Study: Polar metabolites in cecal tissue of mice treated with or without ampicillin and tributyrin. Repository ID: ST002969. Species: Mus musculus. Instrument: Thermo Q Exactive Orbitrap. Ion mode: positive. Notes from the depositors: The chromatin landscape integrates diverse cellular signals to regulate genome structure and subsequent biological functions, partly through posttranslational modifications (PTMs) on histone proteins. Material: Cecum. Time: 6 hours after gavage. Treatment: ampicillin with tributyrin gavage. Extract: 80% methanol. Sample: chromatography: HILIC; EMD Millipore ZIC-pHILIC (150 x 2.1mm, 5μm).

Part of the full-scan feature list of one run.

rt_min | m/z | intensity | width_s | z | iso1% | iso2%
1.87 | 766.535 | 1.2e6 | 9 | 1 | 49 | -
1.90 | 718.537 | 8.3e6 | 16 | 1 | 43 | -
1.90 | 720.553 | 6.0e6 | 16 | 1 | 41 | 13
1.90 | 742.537 | 4.1e6 | 16 | 1 | 44 | -
1.90 | 838.558 | 3.8e6 | 13 | 1 | 44 | 23
1.90 | 770.569 | 3.7e6 | 18 | 1 | 49 | -
1.90 | 836.543 | 3.7e6 | 13 | 1 | 50 | -
1.90 | 867.516 | 3.2e6 | 13 | 1 | 54 | 27
1.90 | 849.505 | 3.1e6 | 15 | 1 | 58 | 24
1.90 | 627.534 | 2.7e6 | 16 | 1 | 39 | -
1.90 | 768.553 | 2.1e6 | 15 | 1 | 53 | -
1.90 | 701.511 | 2.0e6 | 18 | 1 | 45 | -
1.90 | 821.531 | 1.6e6 | 15 | 1 | 45 | 25
1.90 | 819.516 | 1.5e6 | 15 | 1 | 51 | -
1.90 | 748.583 | 1.4e6 | 13 | 1 | 39 | 11
1.90 | 703.526 | 1.3e6 | 13 | 1 | 45 | -
1.90 | 803.521 | 1.2e6 | 15 | 1 | 49 | 21
1.90 | 801.506 | 1.2e6 | 15 | 1 | 51 | -
1.90 | 725.510 | 1.1e6 | 15 | 1 | 41 | -
1.90 | 729.541 | 1.0e6 | 15 | - | - | -
1.90 | 860.542 | 1.0e6 | 13 | 1 | 52 | -
1.90 | 831.495 | 9.7e5 | 15 | 1 | 45 | 20
1.90 | 623.503 | 9.5e5 | 16 | 1 | 46 | -
1.90 | 716.522 | 9.3e5 | 18 | 1 | 34 | -
1.90 | 692.522 | 9.1e5 | 16 | 1 | 50 | 28
1.93 | 385.274 | 4.1e6 | 15 | 1 | 28 | 3
1.93 | 337.274 | 1.4e6 | 15 | 1 | 23 | -
1.93 | 339.289 | 1.4e6 | 15 | 1 | 22 | 3
1.93 | 575.503 | 8.2e6 | 18 | 1 | 44 | -
1.93 | 603.534 | 5.7e6 | 18 | 1 | 42 | -
1.93 | 599.503 | 3.1e6 | 18 | 1 | 41 | -
1.93 | 605.550 | 2.0e6 | 16 | 1 | 43 | 13
1.93 | 625.519 | 1.3e6 | 18 | 1 | 41 | -
1.93 | 602.522 | 1.1e6 | 18 | - | - | -
1.93 | 790.560 | 8.7e5 | 13 | 1 | 51 | -
1.96 | 792.578 | 1.2e6 | 11 | - | - | -
1.99 | 766.560 | 6.4e6 | 11 | 1 | 43 | -
1.99 | 764.545 | 1.3e6 | 11 | 1 | 41 | -
2.02 | 577.519 | 2.0e7 | 14 | 1 | 40 | 8
2.02 | 601.519 | 2.9e6 | 18 | - | - | -
2.02 | 549.488 | 1.3e6 | 18 | 1 | 40 | -
2.02 | 758.221 | 1.1e6 | 9 | 1 | 67 | 49
2.02 | 573.487 | 8.8e5 | 16 | 1 | 46 | -
2.02 | 795.626 | 8.7e5 | 9 | - | - | -
2.05 | 391.284 | 1.6e6 | 11 | 1 | 27 | -
2.05 | 654.331 | 5.9e7 | 12 | 1 | 37 | 8
2.05 | 637.305 | 3.5e7 | 12 | 1 | 35 | 8
2.05 | 621.310 | 1.5e7 | 11 | 1 | 39 | 8
2.05 | 638.336 | 1.4e7 | 12 | 1 | 40 | 8
2.05 | 531.274 | 1.1e7 | 12 | 1 | 38 | 7
2.05 | 663.453 | 9.2e6 | 11 | 1 | 47 | 12
2.05 | 548.300 | 5.9e6 | 11 | 1 | 36 | 8
2.05 | 634.540 | 4.4e6 | 11 | 1 | 44 | -
2.05 | 680.480 | 4.2e6 | 12 | 1 | 44 | -
2.05 | 670.308 | 3.9e6 | 11 | 1 | 34 | 8
2.05 | 670.467 | 2.8e6 | 11 | 1 | 49 | 9
2.05 | 653.282 | 2.4e6 | 11 | - | - | -
2.05 | 680.582 | 2.0e6 | 11 | 1 | 40 | 26
2.05 | 668.546 | 2.0e6 | 12 | 1 | 55 | 21
2.05 | 617.513 | 1.9e6 | 11 | 1 | 44 | -
2.05 | 698.498 | 1.9e6 | 11 | 1 | 52 | 15
2.05 | 615.498 | 1.8e6 | 11 | 1 | 42 | -
2.05 | 812.654 | 1.7e6 | 13 | 1 | 65 | -
2.05 | 633.507 | 1.7e6 | 11 | 1 | 43 | 15
2.05 | 844.644 | 1.6e6 | 13 | 1 | 56 | -
2.05 | 652.552 | 1.6e6 | 11 | 1 | 45 | -
2.05 | 742.635 | 1.4e6 | 11 | 1 | 52 | -
2.05 | 642.530 | 1.3e6 | 12 | 1 | 44 | -
2.05 | 704.582 | 1.3e6 | 11 | 1 | 44 | -
2.05 | 666.530 | 1.3e6 | 11 | 1 | 47 | -
2.05 | 490.425 | 1.2e6 | 11 | 1 | 37 | -
2.05 | 650.537 | 1.2e6 | 11 | - | - | -
2.05 | 706.598 | 1.1e6 | 11 | 1 | 45 | -
2.05 | 631.493 | 1.1e6 | 11 | - | - | -
2.05 | 591.498 | 1.1e6 | 11 | 1 | 40 | -
2.05 | 828.649 | 1.1e6 | 13 | 1 | 71 | -
2.05 | 651.536 | 1.0e6 | 22 | - | - | -
2.05 | 628.552 | 9.6e5 | 7 | - | - | -
2.05 | 632.501 | 9.6e5 | 11 | - | - | -
2.05 | 632.525 | 8.8e5 | 13 | 1 | 36 | -
2.08 | 338.342 | 2.7e6 | 9 | 1 | 24 | -
2.08 | 244.191 | 9.2e5 | 11 | 1 | 14 | -
2.08 | 714.604 | 4.5e6 | 12 | 1 | 43 | 10
2.08 | 636.556 | 3.6e6 | 11 | 1 | 50 | -
2.08 | 610.540 | 3.4e6 | 9 | 1 | 41 | -
2.08 | 538.519 | 2.9e6 | 7 | 1 | 35 | -
2.08 | 520.509 | 2.9e6 | 9 | 1 | 39 | -
2.08 | 662.571 | 2.5e6 | 11 | 1 | 43 | 14
2.08 | 638.572 | 1.6e6 | 9 | 1 | 39 | -
2.08 | 458.420 | 1.5e6 | 11 | 1 | 28 | -
2.08 | 674.462 | 1.5e6 | 12 | 1 | 49 | -
2.08 | 658.542 | 1.2e6 | 14 | 1 | 59 | -
2.08 | 660.554 | 1.1e6 | 11 | - | - | -
2.08 | 713.608 | 1.1e6 | 12 | - | - | -
2.08 | 536.504 | 1.0e6 | 7 | - | - | -
2.08 | 608.523 | 9.3e5 | 9 | 1 | 44 | -
2.08 | 599.286 | 9.2e5 | 11 | 1 | 50 | -
2.08 | 826.633 | 8.6e5 | 14 | - | - | -
2.11 | 226.180 | 1.6e6 | 11 | 1 | 13 | -
2.11 | 330.246 | 1.2e6 | 7 | 1 | 19 | -
2.11 | 593.275 | 1.0e7 | 7 | 1 | 40 | 9
2.11 | 685.577 | 1.6e6 | 19 | - | - | -
2.11 | 450.379 | 1.1e6 | 11 | 1 | 32 | -
2.11 | 751.511 | 9.8e5 | 9 | 1 | 64 | -
2.11 | 770.502 | 9.1e5 | 11 | - | - | -
2.14 | 794.604 | 8.6e6 | 19 | - | - | -
2.14 | 686.573 | 6.9e6 | 18 | 1 | 40 | 13
2.14 | 764.558 | 2.5e6 | 21 | - | - | -
2.14 | 818.605 | 2.2e6 | 16 | 1 | 48 | -
2.14 | 820.619 | 1.7e6 | 16 | 1 | 49 | -
2.14 | 840.641 | 1.2e6 | 25 | - | - | -
2.14 | 778.573 | 1.2e6 | 23 | 1 | 57 | -
2.14 | 854.568 | 9.1e5 | 18 | - | - | -
2.14 | 822.635 | 9.0e5 | 16 | 1 | 57 | -
2.17 | 393.286 | 2.6e7 | 16 | 1 | 23 | 2
2.17 | 415.211 | 2.3e7 | 11 | 1 | 27 | 4
2.17 | 432.238 | 1.4e7 | 12 | 1 | 25 | 4
2.17 | 376.259 | 4.4e6 | 16 | 1 | 24 | -
2.17 | 390.321 | 2.9e6 | 14 | 1 | 23 | 2
2.17 | 355.284 | 2.2e6 | 12 | 1 | 20 | 2
2.17 | 373.295 | 1.8e6 | 14 | 1 | 24 | -
2.17 | 281.138 | 1.3e6 | 11 | 1 | 16 | -
2.17 | 422.347 | 8.7e5 | 12 | 1 | 20 | -
2.17 | 834.599 | 1.7e7 | 19 | 1 | 52 | -
2.17 | 836.614 | 8.8e6 | 19 | - | - | -
2.17 | 792.589 | 7.4e6 | 18 | 1 | 41 | -
2.17 | 832.584 | 6.0e6 | 19 | 1 | 62 | -
2.17 | 796.618 | 2.6e6 | 19 | 1 | 55 | 21
2.17 | 774.541 | 2.6e6 | 14 | 1 | 59 | -
2.17 | 776.556 | 2.1e6 | 18 | - | - | -
2.17 | 858.598 | 1.2e6 | 14 | 1 | 49 | -
2.17 | 860.613 | 9.3e5 | 14 | 1 | 46 | -
2.17 | 864.645 | 9.2e5 | 19 | - | - | -
2.20 | 750.542 | 7.7e6 | 23 | 1 | 50 | -
2.20 | 748.527 | 5.4e6 | 21 | 1 | 51 | -
2.20 | 838.630 | 4.9e6 | 21 | - | - | -
2.20 | 790.573 | 3.5e6 | 18 | 1 | 54 | -
2.20 | 830.568 | 3.4e6 | 19 | 1 | 45 | -
2.20 | 753.561 | 2.1e6 | 27 | - | - | -
2.20 | 862.630 | 1.3e6 | 18 | 1 | 47 | -
2.20 | 822.599 | 9.0e5 | 18 | - | - | -
2.23 | 811.603 | 3.5e7 | 21 | - | - | -
2.23 | 837.618 | 4.5e6 | 19 | - | - | -
2.23 | 795.607 | 4.0e6 | 19 | - | - | -
2.23 | 771.608 | 2.4e6 | 25 | - | - | -
2.23 | 765.561 | 1.4e6 | 21 | - | - | -
2.23 | 790.537 | 1.2e6 | 16 | - | - | -
2.23 | 777.561 | 1.1e6 | 21 | - | - | -
2.26 | 808.583 | 4.1e7 | 21 | 1 | 50 | -
2.26 | 806.568 | 3.4e7 | 21 | 1 | 50 | -
2.26 | 766.536 | 3.1e6 | 23 | 1 | 57 | -
2.26 | 804.553 | 3.0e6 | 21 | 1 | 44 | -
2.26 | 792.552 | 1.8e6 | 27 | 1 | 57 | -
2.26 | 754.571 | 1.2e6 | 30 | 1 | 44 | -
2.26 | 798.597 | 9.6e5 | 27 | - | - | -
2.29 | 782.568 | 1.2e8 | 23 | 1 | 49 | -
2.29 | 786.599 | 1.1e8 | 25 | 1 | 49 | 27
2.29 | 784.583 | 9.0e7 | 23 | 1 | 46 | -
2.29 | 810.599 | 7.4e7 | 23 | - | - | -
2.29 | 780.553 | 2.4e7 | 23 | 1 | 46 | -
2.29 | 812.610 | 1.7e7 | 23 | 1 | 36 | -
2.29 | 766.573 | 9.7e6 | 21 | 1 | 48 | -
2.29 | 768.588 | 8.4e6 | 23 | 1 | 44 | -
2.29 | 768.552 | 5.6e6 | 27 | 1 | 51 | -
2.29 | 770.604 | 5.2e6 | 25 | - | - | -
2.29 | 745.593 | 4.9e6 | 27 | - | - | -
2.29 | 752.557 | 4.8e6 | 29 | - | - | -
2.29 | 772.619 | 2.5e6 | 29 | 1 | 49 | 23
2.29 | 839.634 | 2.5e6 | 21 | - | - | -
2.29 | 764.521 | 2.3e6 | 23 | 1 | 50 | -
2.29 | 755.541 | 1.7e6 | 23 | - | - | -
2.29 | 794.566 | 1.6e6 | 25 | 1 | 54 | -
2.32 | 758.568 | 2.6e8 | 23 | 1 | 46 | -
2.32 | 760.583 | 1.8e8 | 25 | 1 | 45 | 11
2.32 | 756.553 | 2.8e7 | 23 | 1 | 48 | -
2.32 | 746.568 | 7.3e6 | 29 | 1 | 49 | -
2.32 | 724.527 | 6.9e6 | 27 | 1 | 47 | -
2.32 | 772.584 | 6.3e6 | 25 | 1 | 49 | -
2.32 | 746.604 | 6.1e6 | 29 | 1 | 45 | 17
2.32 | 742.573 | 6.0e6 | 27 | 1 | 56 | -
2.32 | 774.598 | 2.8e6 | 27 | 1 | 51 | -
2.32 | 740.521 | 2.3e6 | 23 | 1 | 40 | -
2.32 | 796.583 | 2.2e6 | 27 | 1 | 52 | -
2.32 | 722.511 | 2.2e6 | 23 | 1 | 50 | -
2.32 | 778.537 | 1.4e6 | 25 | 1 | 39 | -
2.32 | 716.558 | 1.1e6 | 23 | - | - | -
2.32 | 740.557 | 9.3e5 | 27 | 1 | 35 | -
2.35 | 732.553 | 3.9e7 | 25 | 1 | 43 | 20
2.35 | 744.589 | 9.6e6 | 29 | - | - | -
2.35 | 754.537 | 3.5e6 | 21 | - | - | -
2.35 | 700.527 | 1.3e6 | 20 | - | - | -
2.35 | 703.546 | 8.9e5 | 16 | 1 | 27 | -
2.38 | 730.537 | 9.3e6 | 23 | 1 | 43 | -
2.38 | 728.557 | 1.6e6 | 36 | - | - | -
2.41 | 706.537 | 3.3e6 | 25 | 1 | 46 | -
2.41 | 718.573 | 2.3e6 | 27 | - | - | -
2.41 | 718.537 | 2.0e6 | 27 | - | - | -
2.43 | 228.196 | 2.7e6 | 16 | 1 | 14 | -
2.44 | 744.553 | 7.6e6 | 29 | 1 | 50 | -
2.44 | 704.522 | 1.6e6 | 23 | 1 | 46 | -
